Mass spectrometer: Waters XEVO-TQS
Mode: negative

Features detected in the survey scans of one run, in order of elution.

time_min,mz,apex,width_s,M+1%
5.01,157.231,1.1e6,24,-
5.05,116.704,1.5e6,55,-
5.05,187.257,1.4e6,55,-
5.05,128.101,1.3e6,45,-
5.05,88.790,1.2e6,24,-
5.05,127.973,1.2e6,34,-
5.05,168.691,1.1e6,61,-
5.05,120.610,1.1e6,21,-
5.05,137.320,1.0e6,55,-
5.05,136.232,9.8e5,26,-
5.09,341.093,1.7e6,34,-
5.09,201.150,1.4e6,84,-
5.09,117.217,1.3e6,21,-
5.09,266.769,1.1e6,34,-
5.09,241.162,1.0e6,18,-
5.09,196.860,9.6e5,42,-
5.14,187.001,1.6e6,26,-
5.14,266.641,1.3e6,42,-
5.14,120.546,9.8e5,34,-
5.18,265.169,1.4e6,79,-
5.18,157.039,1.2e6,29,-
5.23,187.065,1.7e6,21,-
5.23,146.603,1.6e6,40,-
5.23,196.604,1.5e6,18,-
5.23,267.025,1.0e6,13,-
5.23,184.824,9.7e5,18,-
5.23,134.823,9.6e5,13,-
5.27,449.597,1.5e6,69,-
5.27,137.256,1.5e6,50,-
5.27,136.616,1.4e6,21,-
5.27,93.208,1.3e6,26,-
5.27,264.977,1.3e6,29,-
5.27,216.514,1.2e6,18,-
5.27,274.964,9.7e5,32,-
5.31,114.528,1.5e6,42,-
5.31,93.016,1.3e6,79,-
5.31,241.098,1.1e6,37,-
5.31,119.329,1.1e6,26,-
5.31,197.116,1.0e6,37,-
5.36,92.823,1.2e6,24,-
5.36,266.705,1.1e6,21,-
5.40,169.075,1.5e6,45,-
5.40,168.755,1.4e6,21,-
5.40,127.781,1.2e6,21,-
5.40,203.134,1.0e6,18,-
5.40,92.631,6.3e5,26,-
5.45,479.235,1.3e6,24,-
5.45,116.769,1.2e6,11,-
5.45,174.901,8.4e5,16,-
5.49,256.142,1.6e6,37,-
5.49,157.103,9.7e5,18,-
5.53,478.723,1.6e6,63,-
5.53,201.086,1.6e6,90,-
5.53,451.070,1.3e6,16,-
5.53,499.079,1.3e6,69,-
5.58,89.238,1.7e6,34,-
5.58,217.347,1.3e6,58,-
5.58,292.697,1.2e6,21,-
5.58,256.590,1.2e6,16,-
5.58,478.595,9.9e5,18,-
5.62,116.640,1.2e6,11,-
5.62,241.034,1.1e6,29,-
5.67,266.961,1.5e6,108,-
5.67,256.526,1.5e6,32,-
5.67,264.849,1.3e6,61,-
5.67,88.982,1.2e6,32,-
5.67,155.246,1.1e6,21,-
5.67,451.518,1.1e6,34,-
5.67,126.052,1.0e6,32,-
5.67,151.917,8.6e5,21,-
5.71,256.206,1.5e6,34,-
5.71,201.022,1.4e6,29,-
5.71,154.670,1.3e6,29,-
5.71,93.144,1.2e6,24,-
5.71,340.581,1.1e6,24,-
5.71,187.001,9.9e5,13,-
5.75,255.694,1.6e6,61,-
5.75,201.150,1.3e6,21,-
5.75,255.758,1.3e6,69,-
5.75,268.882,1.3e6,26,-
5.75,172.468,1.3e6,50,-
5.75,194.748,1.2e6,21,-
5.75,135.911,1.2e6,74,-
5.75,253.133,1.1e6,32,-
5.75,166.194,8.3e5,26,-
5.80,264.785,1.6e6,37,-
5.80,127.845,1.5e6,34,-
5.80,265.105,1.4e6,53,-
5.80,196.796,1.2e6,45,-
5.84,196.924,1.3e6,69,-
5.84,267.089,1.3e6,58,-
5.84,94.488,1.2e6,29,-
5.84,478.851,1.1e6,21,-
5.84,256.462,1.1e6,21,-
5.84,169.203,1.1e6,24,-
5.84,135.079,1.1e6,45,-
5.84,186.873,9.9e5,29,-
5.89,117.153,1.6e6,29,-
5.89,200.701,1.1e6,58,-
5.89,159.024,1.0e6,29,-
